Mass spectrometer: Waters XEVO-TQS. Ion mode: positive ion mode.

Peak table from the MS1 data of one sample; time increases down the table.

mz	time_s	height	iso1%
361.383	370	1.4e7	-
280.770	372	4.1e7	-
280.706	372	3.7e7	-
230.120	372	3.0e7	-
230.184	372	2.7e7	-
359.398	372	2.6e7	-
230.248	372	2.4e7	-
358.566	372	2.3e7	-
230.376	372	2.3e7	-
230.056	372	2.2e7	-
360.807	372	2.1e7	-
229.864	372	2.1e7	-
280.578	372	2.0e7	-
360.679	372	2.0e7	-
229.800	372	1.9e7	-
208.028	372	1.8e7	-
360.615	372	1.5e7	-
701.664	378	1.3e8	-
787.833	378	1.3e8	-
447.562	378	1.3e8	-
447.306	378	1.3e8	-
447.370	378	1.3e8	-
447.242	378	1.3e8	-
447.434	378	1.3e8	-
447.498	378	1.3e8	-
447.690	378	1.3e8	-
447.626	378	1.3e8	-
468.818	378	1.3e8	-
745.517	378	1.3e8	-
743.788	378	1.2e8	-
447.754	378	1.2e8	-
447.818	378	1.2e8	-
789.561	378	1.2e8	-
789.625	378	1.2e8	-
745.645	378	1.2e8	-
447.114	378	1.2e8	-
447.178	378	1.2e8	-
745.581	378	1.2e8	-
789.690	378	1.1e8	-
447.050	378	1.1e8	-
745.709	378	1.0e8	-
745.837	378	1.0e8	-
447.882	378	9.8e7	-
446.986	378	9.7e7	-
468.754	378	9.5e7	-
446.858	378	9.0e7	-
446.922	378	8.9e7	-
790.010	378	8.5e7	-
446.794	378	7.7e7	-
448.010	378	7.2e7	-
490.907	380	1.3e8	-
513.891	380	1.3e8	-
535.402	380	1.3e8	-
535.338	380	1.3e8	-
513.122	380	1.3e8	-
535.530	380	1.3e8	-
833.670	380	1.2e8	-
535.594	380	1.2e8	-
535.466	380	1.2e8	-
535.723	380	1.1e8	-
492.123	380	1.1e8	-
474.196	380	1.1e8	-
535.210	380	1.0e8	-
473.940	380	9.9e7	-
473.876	380	9.7e7	-
535.915	380	9.5e7	-
490.778	380	9.3e7	-
473.812	380	8.7e7	-
492.187	380	8.5e7	-
473.748	380	7.6e7	-
473.684	380	6.8e7	-
138.740	382	5.6e7	-
138.933	384	7.0e7	-
138.804	384	6.0e7	-
139.125	384	5.8e7	-
138.676	384	5.4e7	-
139.253	384	5.4e7	-
139.317	384	4.8e7	-
125.805	384	3.5e7	-
125.869	384	3.2e7	-
125.548	384	2.1e7	-
144.632	386	1.3e8	-
166.981	386	1.3e8	-
167.045	386	1.3e8	-
144.568	386	1.3e8	-
166.917	386	1.3e8	-
167.173	386	1.3e8	-
166.853	386	1.3e8	-
167.237	386	1.3e8	-
166.789	386	1.3e8	-
167.109	386	1.3e8	-
166.725	386	1.2e8	-
144.504	386	1.2e8	-
166.661	386	1.2e8	-
167.301	386	1.1e8	-
146.937	386	1.1e8	-
146.745	386	1.0e8	-
147.065	386	1.0e8	-
146.681	386	9.7e7	-
166.597	386	9.6e7	-
167.365	386	9.5e7	-
145.400	386	9.3e7	-
146.617	386	8.9e7	-
147.258	386	8.7e7	-
166.533	386	8.2e7	-
147.322	386	7.1e7	-
138.869	386	6.7e7	-
167.429	386	6.5e7	-
138.997	386	6.3e7	-
139.189	386	6.1e7	-
139.061	386	5.6e7	-
145.465	386	5.5e7	-
147.386	386	4.8e7	-
138.612	386	4.8e7	-
208.220	386	4.6e7	-
208.092	386	4.6e7	-
166.469	386	4.6e7	-
207.964	386	4.0e7	-
208.028	386	4.0e7	-
207.836	386	3.9e7	-
208.284	386	3.9e7	-
144.376	386	3.9e7	-
146.425	386	3.9e7	-
167.493	386	3.7e7	-
126.125	386	3.5e7	-
125.997	386	3.3e7	-
126.189	386	3.3e7	-
125.933	386	3.3e7	-
125.740	386	3.2e7	-
207.644	386	3.0e7	-
208.412	386	2.8e7	-
125.612	386	2.8e7	-
126.253	386	2.5e7	-
255.925	386	2.4e7	-
256.246	386	2.4e7	-
167.558	386	2.4e7	-
255.797	386	2.3e7	-
145.529	386	2.3e7	-
255.669	386	2.3e7	-
255.989	386	2.2e7	-
97.819	386	2.2e7	-
126.317	386	2.1e7	-
146.361	386	2.1e7	-
255.733	386	2.1e7	-
144.312	386	2.0e7	-
98.139	386	2.0e7	-
97.755	386	2.0e7	-
255.541	386	1.9e7	-
166.405	386	1.8e7	-
145.336	388	1.2e8	-
146.809	388	1.1e8	-
147.001	388	1.1e8	-
147.130	388	1.1e8	-
146.873	388	1.0e8	-
147.194	388	9.6e7	-
144.440	388	8.4e7	-
146.553	388	7.9e7	-
146.489	388	6.3e7	-
147.450	388	2.8e7	-
256.053	388	2.2e7	-
255.861	388	2.2e7	-
256.182	388	2.1e7	-
487.961	393	1.1e8	-
488.089	393	1.0e8	-
488.218	393	1.0e8	-
487.897	393	1.0e8	-
488.346	393	1.0e8	-
488.153	393	1.0e8	-
488.282	393	1.0e8	-
488.025	393	9.5e7	-
488.410	393	9.2e7	-
487.833	393	8.6e7	-
487.769	393	8.6e7	-
488.474	393	8.4e7	-
488.538	393	7.7e7	-
488.730	393	7.5e7	-
488.666	393	7.5e7	-
488.602	393	7.3e7	-
488.794	393	7.2e7	-
487.705	393	6.6e7	-
488.858	393	5.6e7	-
488.922	393	5.1e7	-
215.264	395	1.3e8	-
215.520	395	1.3e8	-
488.986	395	3.7e7	-
297.226	397	1.0e8	-
296.585	397	6.4e7	-
296.521	397	5.0e7	-
180.109	397	2.9e7	-
179.853	397	2.8e7	-
180.045	397	2.8e7	-
180.237	397	2.7e7	-
179.981	397	2.7e7	-
654.994	399	1.3e8	-
656.978	399	1.3e8	-
656.530	399	1.3e8	-
654.802	399	1.3e8	-
656.914	399	1.3e8	-
656.594	399	1.3e8	-
654.674	399	1.3e8	-
